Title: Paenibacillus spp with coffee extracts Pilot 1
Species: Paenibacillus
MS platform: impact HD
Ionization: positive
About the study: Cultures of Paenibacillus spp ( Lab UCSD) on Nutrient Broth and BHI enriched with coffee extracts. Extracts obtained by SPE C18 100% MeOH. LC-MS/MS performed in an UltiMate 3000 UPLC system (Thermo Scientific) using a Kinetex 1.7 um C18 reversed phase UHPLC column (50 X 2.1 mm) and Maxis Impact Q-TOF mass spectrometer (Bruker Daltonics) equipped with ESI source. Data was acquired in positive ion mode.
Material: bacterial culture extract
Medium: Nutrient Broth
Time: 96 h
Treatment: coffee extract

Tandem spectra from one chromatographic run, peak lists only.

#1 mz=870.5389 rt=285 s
70.023  4%
86.057  25%
155.054  18%
223.088  4%
297.203  13%
320.148  84%
321.151  16%
325.200  100%
326.202  17%
410.295  3%
433.237  7%
438.290  81%
439.294  18%
440.299  3%
551.377  12%
552.379  4%

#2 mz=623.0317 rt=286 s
287.933  5%
289.929  7%
290.912  5%
331.941  13%
351.950  9%
353.944  6%
373.954  6%
393.962  23%
413.968  16%
415.965  13%
455.981  23%
457.978  7%
475.989  23%
477.984  40%
540.003  100%
541.006  10%
558.014  35%
623.031  72%

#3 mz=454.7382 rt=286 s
103.019  6%
120.048  50%
121.051  7%
194.097  4%
195.066  5%
312.677  4%
329.682  11%
332.179  9%
332.682  6%
352.688  65%
353.191  30%
353.688  5%
358.194  7%
358.694  5%
381.200  100%
381.701  60%
382.205  17%
454.738  35%

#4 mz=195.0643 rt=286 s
83.021  9%
109.005  5%
110.036  26%
123.010  16%
138.036  100%
139.037  3%
195.064  25%

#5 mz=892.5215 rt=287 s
320.145  1%
325.201  1%
352.245  1%
438.288  1%
465.335  1%
545.362  1%
727.451  1%
745.449  16%
746.454  5%
747.454  1%
892.520  100%

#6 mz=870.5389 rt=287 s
70.023  4%
86.057  34%
155.053  18%
223.089  5%
297.203  14%
320.149  85%
321.151  12%
322.154  4%
325.200  100%
326.203  15%
410.292  4%
433.239  7%
438.290  76%
439.293  24%
440.294  3%
551.380  11%

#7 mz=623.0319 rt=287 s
125.960  4%
287.931  5%
289.928  8%
290.913  5%
291.924  4%
331.942  14%
351.949  9%
393.962  25%
413.969  17%
415.965  16%
455.982  20%
457.978  7%
475.989  24%
477.985  39%
540.004  100%
541.008  9%
558.015  35%
623.031  79%

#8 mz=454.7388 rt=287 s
120.047  38%
195.066  7%
304.955  7%
329.682  9%
330.188  8%
332.181  11%
338.688  9%
349.175  7%
352.688  43%
353.189  18%
380.711  7%
381.200  100%
381.702  43%
382.204  7%
398.192  7%
405.156  9%
423.166  9%
454.741  21%

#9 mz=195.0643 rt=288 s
83.021  8%
109.005  6%
110.036  26%
123.010  17%
138.036  100%
139.038  4%
195.064  25%

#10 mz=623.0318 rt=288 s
269.920  5%
287.933  4%
289.929  8%
290.913  4%
331.942  13%
351.950  9%
373.955  4%
393.962  22%
413.969  14%
415.965  13%
455.983  19%
457.977  6%
475.989  22%
477.985  39%
540.003  100%
541.006  11%
558.015  31%
623.031  78%

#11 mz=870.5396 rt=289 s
86.057  30%
155.054  16%
183.124  5%
223.084  5%
297.193  9%
320.149  92%
321.152  10%
322.154  3%
325.200  100%
326.201  16%
327.202  3%
357.139  4%
410.291  9%
433.236  13%
438.288  73%
439.295  20%
551.380  12%
552.380  9%

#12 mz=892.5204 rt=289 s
155.055  3%
195.067  4%
235.125  28%
236.126  3%
320.147  30%
321.147  5%
348.217  22%
349.217  5%
433.240  6%
433.315  2%
455.212  3%
461.307  18%
462.312  9%
574.396  5%
575.405  2%
745.453  17%
746.452  3%
892.520  100%

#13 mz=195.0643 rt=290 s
83.021  8%
109.005  5%
110.036  27%
123.010  17%
138.036  100%
139.039  4%
195.065  26%

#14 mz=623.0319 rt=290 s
287.933  5%
289.929  8%
290.913  5%
291.924  5%
329.945  5%
331.941  12%
351.950  8%
393.962  22%
413.969  15%
415.965  15%
455.982  20%
457.979  6%
475.988  26%
477.985  40%
540.003  100%
541.004  9%
558.015  32%
623.032  73%

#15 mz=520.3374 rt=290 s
86.057  6%
104.071  25%
124.967  10%
184.049  100%
185.053  11%
520.336  6%

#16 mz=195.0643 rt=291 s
83.021  10%
109.005  5%
110.037  27%
123.010  16%
138.036  100%
139.039  4%
195.064  24%

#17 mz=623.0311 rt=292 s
289.929  8%
329.947  5%
331.943  12%
351.949  8%
353.944  6%
373.958  5%
393.963  23%
395.960  5%
413.969  13%
415.966  13%
455.981  21%
457.977  7%
475.989  23%
477.985  41%
540.003  100%
541.005  11%
558.015  35%
623.032  75%

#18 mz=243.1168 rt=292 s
98.939  100%
116.952  37%
120.049  12%
124.054  3%
134.966  17%
152.978  7%
154.049  9%
180.029  3%

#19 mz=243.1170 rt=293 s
90.939  3%
98.939  100%
110.036  4%
116.952  42%
120.048  8%
124.053  6%
134.966  25%
139.969  3%
148.062  4%
152.979  6%
153.039  3%
154.047  11%
243.118  5%

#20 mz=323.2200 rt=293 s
194.116  6%
209.143  100%
210.145  15%
243.118  4%
277.211  3%
323.219  43%

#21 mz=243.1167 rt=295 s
70.022  4%
71.911  4%
98.023  9%
98.939  100%
116.952  31%
120.047  9%
124.051  5%
134.965  23%
152.976  5%
154.046  12%
172.085  5%
243.116  4%

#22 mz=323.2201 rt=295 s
86.060  4%
98.061  3%
104.958  4%
119.053  4%
120.046  4%
141.037  4%
167.090  3%
194.118  12%
209.144  100%
210.144  16%
243.116  3%
261.132  6%
277.212  6%
323.219  39%

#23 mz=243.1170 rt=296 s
98.024  6%
98.939  100%
102.933  3%
103.018  5%
116.953  34%
120.048  14%
124.053  4%
134.966  13%
152.980  8%
154.047  10%

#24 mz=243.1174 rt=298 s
98.939  100%
99.942  5%
116.952  43%
120.049  15%
124.056  4%
134.967  25%
148.057  4%
152.980  7%
154.045  13%
172.085  4%

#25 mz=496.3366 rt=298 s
104.072  31%
104.956  7%
105.073  3%
110.036  5%
124.968  12%
129.070  4%
184.048  100%
185.052  8%
186.970  5%
195.067  8%
313.260  7%
496.336  10%

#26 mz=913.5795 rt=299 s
295.185  2%
365.235  1%
366.255  2%
687.424  2%
754.485  2%
800.492  8%
801.502  2%
802.492  1%
913.580  100%

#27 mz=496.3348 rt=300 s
86.057  8%
104.072  39%
124.968  5%
129.071  5%
136.044  5%
182.928  6%
184.049  100%
185.052  14%
186.971  8%
195.064  6%
258.922  4%
264.935  7%
313.265  6%
351.101  4%
441.212  6%
496.335  6%

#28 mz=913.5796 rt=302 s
182.099  2%
195.065  3%
228.968  2%
366.258  2%
782.481  2%
800.489  8%
801.509  4%
913.579  100%

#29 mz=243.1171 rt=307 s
70.022  6%
98.938  100%
116.952  37%
120.047  18%
124.053  9%
131.017  5%
134.966  23%
139.976  5%
148.055  5%
152.975  5%
154.044  9%

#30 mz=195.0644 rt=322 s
83.021  7%
109.005  6%
110.037  26%
123.010  15%
138.035  100%
139.039  3%
195.064  23%

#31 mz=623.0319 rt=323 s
287.933  6%
289.928  9%
291.925  6%
331.942  13%
333.938  6%
351.949  12%
353.945  6%
393.962  26%
413.970  17%
415.966  14%
455.982  24%
457.977  8%
475.989  25%
477.985  37%
540.003  100%
541.006  11%
558.015  34%
623.031  74%

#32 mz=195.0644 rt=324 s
83.021  8%
109.005  6%
110.036  26%
123.010  15%
138.036  100%
139.039  4%
195.064  24%

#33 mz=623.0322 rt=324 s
287.932  5%
289.929  9%
331.942  15%
333.938  5%
351.950  10%
353.944  6%
373.954  5%
393.963  23%
413.969  13%
415.967  14%
455.982  20%
457.977  6%
475.990  26%
477.985  37%
540.003  100%
541.006  8%
558.015  32%
623.032  71%

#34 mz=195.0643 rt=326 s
83.020  7%
109.004  6%
110.036  26%
123.010  16%
138.036  100%
139.038  4%
195.064  25%

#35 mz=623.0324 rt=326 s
125.959  5%
289.928  7%
290.913  5%
329.946  5%
331.942  13%
351.949  9%
373.956  5%
393.961  26%
413.970  15%
415.965  15%
455.983  23%
457.977  6%
475.988  22%
477.984  39%
540.004  100%
541.007  12%
558.014  34%
623.031  72%

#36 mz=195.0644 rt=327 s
83.020  7%
109.005  5%
110.036  25%
123.010  19%
138.036  100%
139.038  3%
195.064  24%

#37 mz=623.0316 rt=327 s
125.960  5%
269.922  6%
289.929  11%
331.943  14%
351.949  11%
353.946  6%
393.963  20%
395.957  5%
413.969  14%
415.966  16%
455.982  21%
457.976  8%
475.989  23%
477.985  39%
540.003  100%
541.006  10%
558.016  31%
623.032  72%

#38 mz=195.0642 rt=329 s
83.020  9%
109.005  5%
110.036  24%
123.010  17%
138.036  100%
139.040  5%
195.064  25%

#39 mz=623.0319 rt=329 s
269.920  5%
289.929  7%
290.913  5%
311.933  5%
329.946  5%
331.943  12%
351.949  9%
393.962  23%
413.970  13%
415.966  14%
455.981  22%
457.977  8%
475.989  25%
477.985  35%
540.003  100%
541.006  8%
558.016  33%
623.032  67%

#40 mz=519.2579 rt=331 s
104.956  3%
123.084  2%
128.925  3%
195.064  4%
307.097  2%
444.389  2%
446.389  2%
517.367  16%
519.258  100%

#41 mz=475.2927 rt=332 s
104.955  8%
128.924  3%
228.961  6%
251.029  100%
252.032  13%
269.039  5%
307.095  64%
308.097  19%
363.163  38%
364.170  14%
473.337  13%

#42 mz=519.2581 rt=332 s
104.955  2%
123.083  2%
128.923  2%
444.375  3%
446.394  2%
447.390  1%
517.367  10%
519.257  100%

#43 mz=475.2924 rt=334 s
104.955  6%
172.956  3%
186.970  4%
195.063  5%
251.029  100%
252.033  11%
269.044  3%
307.095  79%
308.098  23%
363.161  62%
364.164  15%
419.221  3%
473.344  7%

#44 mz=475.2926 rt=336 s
251.029  100%
252.033  18%
269.041  5%
307.096  76%
308.101  14%
363.162  64%
364.166  20%

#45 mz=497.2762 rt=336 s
104.957  10%
128.924  7%
136.045  3%
172.954  3%
182.928  4%
186.972  14%
195.066  4%
385.149  3%
441.210  36%
442.215  9%
497.277  100%

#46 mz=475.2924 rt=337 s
147.088  4%
251.029  100%
252.032  17%
269.040  3%
307.096  83%
308.099  19%
363.161  59%
364.166  15%
419.229  4%

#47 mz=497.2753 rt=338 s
104.956  4%
182.928  4%
186.973  10%
254.963  2%
264.936  3%
385.144  2%
441.211  31%
442.211  8%
497.275  100%

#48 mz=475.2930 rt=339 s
251.028  100%
252.033  19%
307.096  80%
308.099  14%
363.162  64%
364.163  15%
419.226  5%

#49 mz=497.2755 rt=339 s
104.956  11%
166.978  3%
186.973  11%
385.149  3%
441.210  47%
442.214  14%
497.275  100%

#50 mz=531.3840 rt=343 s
64.934  2%
104.957  1%
128.920  2%
186.971  3%
204.918  1%
214.948  3%
228.963  4%
251.029  5%
307.096  6%
308.098  1%
363.161  11%
364.162  2%
419.228  4%
458.403  1%
531.383  100%

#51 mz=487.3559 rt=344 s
90.938  2%
104.957  6%
128.920  2%
172.950  2%
186.975  2%
188.948  2%
363.158  2%
485.106  3%
487.355  100%

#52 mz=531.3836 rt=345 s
104.956  4%
123.085  3%
128.923  3%
195.064  6%
214.947  4%
228.966  7%
229.139  3%
251.028  5%
307.097  14%
363.163  20%
364.162  3%
419.225  4%
458.394  6%
475.294  3%
487.555  3%
531.383  100%

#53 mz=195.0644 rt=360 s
83.021  6%
109.005  5%
110.037  24%
123.010  14%
138.036  100%
195.065  25%

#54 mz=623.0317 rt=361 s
228.962  6%
287.933  5%
289.930  8%
290.913  5%
331.942  12%
351.950  10%
353.944  6%
393.963  17%
413.970  15%
415.965  15%
455.983  20%
457.976  5%
475.989  23%
477.985  38%
540.003  100%
541.006  9%
558.016  35%
623.032  82%

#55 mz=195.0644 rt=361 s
83.021  7%
109.005  4%
110.036  28%
123.010  17%
138.036  100%
195.064  22%

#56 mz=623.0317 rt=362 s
228.964  5%
289.928  7%
329.947  5%
331.942  11%
349.953  5%
351.951  8%
393.961  25%
395.955  5%
413.970  15%
415.964  14%
455.981  22%
457.978  6%
475.987  22%
477.985  41%
540.003  100%
541.009  8%
558.014  32%
623.032  80%

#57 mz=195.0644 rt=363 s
83.022  7%
109.005  5%
110.036  31%
123.010  16%
138.036  100%
139.038  3%
195.064  27%

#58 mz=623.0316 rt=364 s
269.920  5%
289.928  7%
331.941  10%
351.949  10%
353.945  5%
373.954  5%
393.962  19%
395.956  5%
413.970  12%
415.966  15%
455.980  19%
457.977  6%
475.990  21%
477.984  36%
540.003  100%
541.006  8%
558.016  33%
623.032  77%

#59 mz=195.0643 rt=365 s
83.020  7%
109.005  4%
110.036  27%
123.010  21%
138.036  100%
139.038  4%
195.064  23%

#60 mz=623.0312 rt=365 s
125.959  5%
228.962  6%
287.931  5%
289.928  9%
331.941  15%
351.949  10%
393.961  23%
395.957  5%
413.969  16%
415.965  16%
455.982  20%
457.977  10%
475.989  24%
477.983  41%
540.003  100%
541.006  8%
558.015  33%
623.031  87%

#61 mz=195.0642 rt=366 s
83.021  9%
109.004  4%
110.036  26%
123.010  17%
138.036  100%
139.040  6%
195.064  29%

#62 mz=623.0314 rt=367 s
228.964  7%
269.921  7%
289.927  6%
331.943  11%
351.950  10%
353.945  7%
373.954  6%
393.963  21%
413.969  15%
415.967  15%
455.982  23%
457.974  7%
475.989  26%
477.986  45%
540.004  100%
541.007  10%
558.013  39%
623.031  76%

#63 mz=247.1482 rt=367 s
70.023  6%
98.024  4%
107.025  7%
120.047  6%
124.055  100%
125.057  7%
148.057  29%
149.062  5%
154.046  11%
165.088  6%

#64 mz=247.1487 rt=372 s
83.022  5%
107.026  8%
120.046  8%
124.054  100%
148.058  54%
154.046  12%
165.087  12%

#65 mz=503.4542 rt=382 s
104.956  73%
123.085  45%
124.089  7%
172.955  15%
176.039  6%
186.970  65%
187.974  7%
214.947  8%
228.963  8%
254.965  6%
268.984  21%
364.308  31%
366.323  7%
402.369  7%
430.362  100%
431.367  23%
432.374  11%
503.455  58%

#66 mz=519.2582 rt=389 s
95.048  2%
120.936  2%
123.085  14%
124.091  3%
128.921  5%
154.062  3%
184.866  7%
186.969  2%
188.944  3%
195.062  3%
228.962  7%
242.829  3%
378.327  4%
444.376  10%
445.389  2%
446.388  7%
517.468  10%
519.257  100%

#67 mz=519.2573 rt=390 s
104.957  6%
123.084  15%
124.087  3%
184.865  5%
186.971  4%
188.945  2%
226.857  2%
228.970  2%
444.377  13%
445.383  3%
446.393  6%
447.403  2%
517.475  9%
519.258  100%

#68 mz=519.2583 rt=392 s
81.031  3%
84.042  2%
95.050  2%
104.955  3%
123.084  12%
128.919  2%
184.866  7%
186.971  3%
195.062  2%
226.853  2%
444.378  8%
445.382  7%
446.392  7%
447.389  2%
517.350  2%
517.469  10%
519.258  100%

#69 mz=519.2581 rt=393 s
104.957  3%
110.025  3%
123.084  13%
184.863  4%
378.326  3%
444.380  12%
445.381  8%
446.390  7%
517.396  3%
517.463  6%
519.257  100%

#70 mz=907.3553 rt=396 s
515.192  1%
907.355  100%

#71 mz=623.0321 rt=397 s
269.920  6%
289.927  9%
290.912  6%
331.941  14%
373.952  5%
393.962  24%
413.967  15%
415.965  14%
455.981  21%
475.989  20%
477.985  36%
540.003  100%
541.007  7%
558.015  33%
620.410  98%
620.913  65%
621.411  22%
623.031  85%

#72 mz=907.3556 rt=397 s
515.193  1%
907.355  100%

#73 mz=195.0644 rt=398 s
83.021  8%
109.005  3%
110.037  27%
123.010  13%
138.036  100%
139.039  5%
195.064  29%

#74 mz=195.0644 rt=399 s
83.021  7%
109.006  4%
110.036  27%
123.010  14%
138.036  100%
139.038  4%
195.064  29%
